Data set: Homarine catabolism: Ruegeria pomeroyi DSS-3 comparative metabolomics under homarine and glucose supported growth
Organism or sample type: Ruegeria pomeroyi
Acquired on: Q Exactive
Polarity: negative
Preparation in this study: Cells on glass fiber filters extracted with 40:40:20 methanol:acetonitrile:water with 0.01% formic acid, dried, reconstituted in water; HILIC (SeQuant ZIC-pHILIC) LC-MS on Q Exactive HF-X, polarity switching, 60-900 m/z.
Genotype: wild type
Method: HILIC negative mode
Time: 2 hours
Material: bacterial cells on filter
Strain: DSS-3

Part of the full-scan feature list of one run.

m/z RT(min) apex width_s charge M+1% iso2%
187.0617 11.24 1.0e5 6 - - -
67.0289 11.24 9.9e4 8 - - -
93.0082 11.24 9.9e4 10 - - -
198.0779 11.24 8.9e4 13 - - -
373.0228 11.24 8.3e4 12 - - -
184.0621 11.24 7.5e4 5 - - -
225.0889 11.24 7.0e4 6 - - -
190.0728 11.24 6.9e4 25 - - -
119.0238 11.24 6.4e4 10 - - -
116.0242 11.24 6.2e4 12 - - -
135.0553 11.24 6.1e4 12 - - -
116.0341 11.24 5.6e4 19 - - -
178.0613 11.24 5.2e4 7 - - -
165.0773 11.24 4.5e4 8 - - -
346.0556 11.25 3.4e5 15 1 19 -
199.1698 11.25 6.5e4 11 - - -
239.1398 11.25 6.4e4 86 - - -
226.8512 11.25 5.1e4 10 - - -
123.0188 11.25 4.7e4 18 - - -
134.9720 11.25 4.4e4 9 - - -
233.9238 11.27 1.3e5 11 - - -
61.0160 11.27 8.3e4 8 - - -
160.0507 11.27 6.2e4 16 - - -
142.0400 11.27 4.0e4 6 - - -
292.8914 11.28 1.5e5 10 - - -
144.0556 11.28 1.1e5 14 - - -
216.0885 11.28 7.5e4 14 - - -
146.0350 11.28 6.8e4 8 - - -
89.0132 11.28 6.4e4 8 - - -
96.0554 11.28 6.4e4 15 - - -
133.0396 11.28 6.2e4 24 - - -
210.0780 11.28 6.1e4 18 - - -
541.0573 11.28 5.5e4 8 - - -
138.0186 11.28 5.3e4 35 - - -
201.0774 11.28 5.1e4 6 - - -
68.9945 11.28 5.1e4 12 - - -
108.9950 11.28 4.8e4 25 - - -
312.8988 11.30 4.7e4 6 - - -
228.0698 11.30 3.8e4 7 - - -
61.0027 11.31 1.5e5 18 - - -
311.9015 11.31 6.7e4 9 - - -
684.0839 11.31 4.4e4 7 - - -
310.9019 11.33 2.5e5 9 - - -
540.0536 11.33 1.6e5 13 - - -
113.0344 11.33 6.8e4 20 - - -
156.9956 11.33 3.6e4 6 - - -
235.9533 11.35 1.4e5 72 - - -
288.9087 11.35 7.0e4 7 - - -
350.0433 11.35 6.8e4 15 - - -
74.9925 11.36 9.3e4 63 - - -
61.0164 11.38 1.7e5 5 - - -
65.0132 11.39 3.3e5 4 - - -
66.0085 11.39 1.7e5 5 - - -
111.0552 11.39 1.5e5 4 - - -
111.0188 11.39 8.5e4 5 - - -
208.0199 11.39 5.6e4 4 - - -
112.0392 11.39 5.5e4 17 - - -
108.0555 11.41 6.9e4 18 - - -
219.0983 11.41 5.1e4 10 - - -
132.8668 11.42 1.3e5 22 - - -
115.0389 11.42 6.9e4 29 - - -
88.0391 11.42 3.9e4 8 - - -
397.9882 11.44 3.2e5 32 1 23 -
61.0166 11.44 1.6e5 5 - - -
147.0290 11.44 1.1e5 12 - - -
129.0910 11.44 8.5e4 35 - - -
341.9930 11.44 7.0e4 5 - - -
144.0656 11.44 6.6e4 7 - - -
117.0909 11.44 4.5e4 6 - - -
107.0369 11.45 6.8e4 12 - - -
78.9656 11.47 1.5e5 41 - - -
105.9347 11.47 1.1e5 9 - - -
84.0078 11.47 1.0e5 17 - - -
613.1593 11.47 6.9e4 4 - - -
61.0080 11.47 5.9e4 10 - - -
308.0722 11.48 3.0e5 13 - - -
231.0983 11.48 2.2e5 11 - - -
123.9009 11.48 2.0e5 22 - - -
366.9903 11.48 2.0e5 12 - - -
256.2362 11.48 1.3e5 31 - - -
308.0811 11.48 1.0e5 6 - - -
170.9959 11.48 7.6e4 6 - - -
328.0583 11.50 2.6e5 15 - - -
152.5337 11.50 2.3e5 15 - - -
497.0936 11.50 1.4e5 11 - - -
89.0231 11.51 8.3e4 11 - - -
110.9841 11.51 6.6e4 6 - - -
475.1116 11.53 1.3e5 9 - - -
63.9994 11.53 9.5e4 42 - - -
368.9883 11.54 9.9e4 14 - - -
171.0668 11.56 3.4e5 5 - - -
149.0458 11.56 2.1e5 7 - - -
65.9973 11.56 1.9e5 18 - - -
138.0662 11.56 1.9e5 4 - - -
99.0187 11.56 1.8e5 6 - - -
61.0360 11.56 1.7e5 24 - - -
114.0184 11.56 1.1e5 7 - - -
61.0257 11.56 9.3e4 19 - - -
123.0552 11.57 3.2e5 5 - - -
175.0617 11.57 3.1e5 6 - - -
